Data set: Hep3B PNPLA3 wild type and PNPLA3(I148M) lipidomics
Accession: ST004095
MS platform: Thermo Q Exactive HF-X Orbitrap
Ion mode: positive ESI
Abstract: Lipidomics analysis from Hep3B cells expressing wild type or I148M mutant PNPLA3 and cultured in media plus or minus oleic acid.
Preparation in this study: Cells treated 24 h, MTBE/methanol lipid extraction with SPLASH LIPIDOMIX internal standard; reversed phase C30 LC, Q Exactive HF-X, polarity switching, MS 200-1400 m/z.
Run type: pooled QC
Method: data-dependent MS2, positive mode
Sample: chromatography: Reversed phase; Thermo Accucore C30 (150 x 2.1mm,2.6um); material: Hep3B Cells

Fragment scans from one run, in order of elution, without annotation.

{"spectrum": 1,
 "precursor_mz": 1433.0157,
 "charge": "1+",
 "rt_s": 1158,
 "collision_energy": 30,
 "mz": [121.1012, 143.0413, 211.0879, 265.2531, 276.3443, 302.7902, 575.5016, 589.5159, 714.6484, 911.1258],
 "intensity": [188, 131, 145, 162, 150, 999, 657, 355, 366, 182]}

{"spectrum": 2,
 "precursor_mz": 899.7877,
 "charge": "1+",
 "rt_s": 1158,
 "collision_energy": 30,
 "mz": [69.9602, 166.9070, 175.1801, 184.0729, 223.2198, 235.2227, 257.7348, 270.9259, 279.7864, 301.9600, 302.7921, 350.2400, 382.8984, 704.5410],
 "intensity": [183, 193, 176, 276, 166, 168, 191, 177, 163, 168, 999, 177, 154, 253]}

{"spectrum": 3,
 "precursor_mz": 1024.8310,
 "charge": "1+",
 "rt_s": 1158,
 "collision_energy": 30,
 "mz": [75.8993, 95.9474, 106.8507, 107.8653, 118.9241, 196.8589, 293.7156, 302.7828, 753.3264],
 "intensity": [374, 390, 374, 341, 380, 391, 388, 999, 444]}

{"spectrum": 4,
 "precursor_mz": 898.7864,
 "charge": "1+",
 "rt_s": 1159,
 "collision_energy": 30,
 "mz": [70.9024, 184.0732, 233.8015, 286.7851, 302.7935, 440.5235, 451.1105, 554.5715, 718.1965, 718.2651, 868.9210],
 "intensity": [103, 566, 107, 115, 999, 117, 125, 145, 229, 258, 127]}

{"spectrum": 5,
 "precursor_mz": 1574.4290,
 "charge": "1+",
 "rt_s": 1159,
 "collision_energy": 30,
 "mz": [149.0447, 167.0551, 209.1022, 221.0844, 225.0425, 239.0944, 240.0955, 281.0512, 285.0094, 286.0085, 299.0610, 300.0616, 302.7906, 341.0185, 344.9755, 355.0696, 356.0692, 359.0276, 360.0278, 361.0255, 415.0366, 703.9706],
 "intensity": [203, 440, 84, 230, 580, 999, 160, 102, 343, 90, 932, 207, 288, 72, 119, 380, 117, 592, 209, 101, 83, 82]}

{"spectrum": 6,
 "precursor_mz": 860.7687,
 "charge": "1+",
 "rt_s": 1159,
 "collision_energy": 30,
 "mz": [60.0814, 83.0863, 93.8688, 105.8488, 114.9302, 165.9390, 182.8027, 184.0730, 208.1355, 214.9468, 242.2249, 267.0487, 277.2155, 302.7924, 391.9489, 619.0059],
 "intensity": [999, 157, 174, 197, 195, 160, 187, 919, 173, 666, 167, 184, 270, 267, 183, 181]}

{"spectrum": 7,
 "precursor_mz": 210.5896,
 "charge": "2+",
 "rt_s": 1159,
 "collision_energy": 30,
 "mz": [62.0881, 64.4410, 69.0900, 82.4805, 86.4001, 87.0443, 96.2293, 98.4110, 105.0335, 107.0704, 114.0054, 117.0908, 123.0802, 128.0194, 149.0594, 151.0749, 153.0909, 269.8340, 302.7896, 339.0521, 384.1371, 409.9522],
 "intensity": [140, 92, 79, 86, 90, 153, 88, 104, 233, 123, 92, 85, 138, 80, 999, 136, 155, 84, 233, 82, 100, 84]}

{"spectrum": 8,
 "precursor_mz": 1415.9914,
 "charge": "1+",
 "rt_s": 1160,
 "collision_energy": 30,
 "mz": [109.1018, 121.1014, 135.1171, 149.1329, 167.1324, 228.9271, 237.2219, 265.2527, 302.7815, 302.8022, 401.1913, 476.5113, 520.0425, 543.2382, 561.4880, 575.5021, 589.5182, 809.1198, 930.5575, 974.4249, 1087.2520, 1395.0494],
 "intensity": [605, 712, 367, 538, 430, 347, 360, 445, 653, 744, 348, 353, 370, 398, 543, 999, 944, 364, 394, 416, 437, 357]}

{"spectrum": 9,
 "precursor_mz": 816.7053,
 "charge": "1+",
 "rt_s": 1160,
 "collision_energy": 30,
 "mz": [56.9966, 97.9679, 184.0730, 185.0768, 302.7907, 362.9323, 397.0679, 411.1720, 543.9490, 719.4892, 719.5541, 786.3795],
 "intensity": [96, 105, 784, 170, 999, 116, 104, 118, 114, 155, 157, 108]}

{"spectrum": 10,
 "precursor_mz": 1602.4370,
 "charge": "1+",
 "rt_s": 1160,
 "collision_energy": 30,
 "mz": [121.1162, 130.2574, 155.7157, 196.4077, 240.5686, 302.7740, 302.7978, 320.0732, 321.9191, 417.5564, 423.7297, 595.8727, 685.7346, 719.6355, 830.4467],
 "intensity": [119, 111, 126, 117, 129, 291, 999, 138, 120, 116, 112, 126, 164, 247, 143]}

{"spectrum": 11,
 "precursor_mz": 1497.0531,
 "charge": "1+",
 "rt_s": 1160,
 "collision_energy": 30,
 "mz": [121.1010, 267.0531, 278.9398, 302.7850, 302.8028, 473.0337, 489.5956, 503.7719, 521.7158, 554.0720, 601.5161, 628.5309, 988.7083],
 "intensity": [434, 260, 999, 613, 480, 245, 251, 297, 266, 299, 749, 388, 301]}

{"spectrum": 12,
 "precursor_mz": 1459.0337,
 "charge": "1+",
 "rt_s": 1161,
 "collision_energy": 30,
 "mz": [121.1009, 203.1914, 211.7881, 211.7976, 302.7786, 302.7954, 469.4981, 500.5726, 560.9752, 589.5172, 601.5168, 842.6990, 1173.7156, 1301.2832],
 "intensity": [150, 119, 255, 999, 134, 237, 179, 153, 143, 374, 455, 147, 193, 160]}
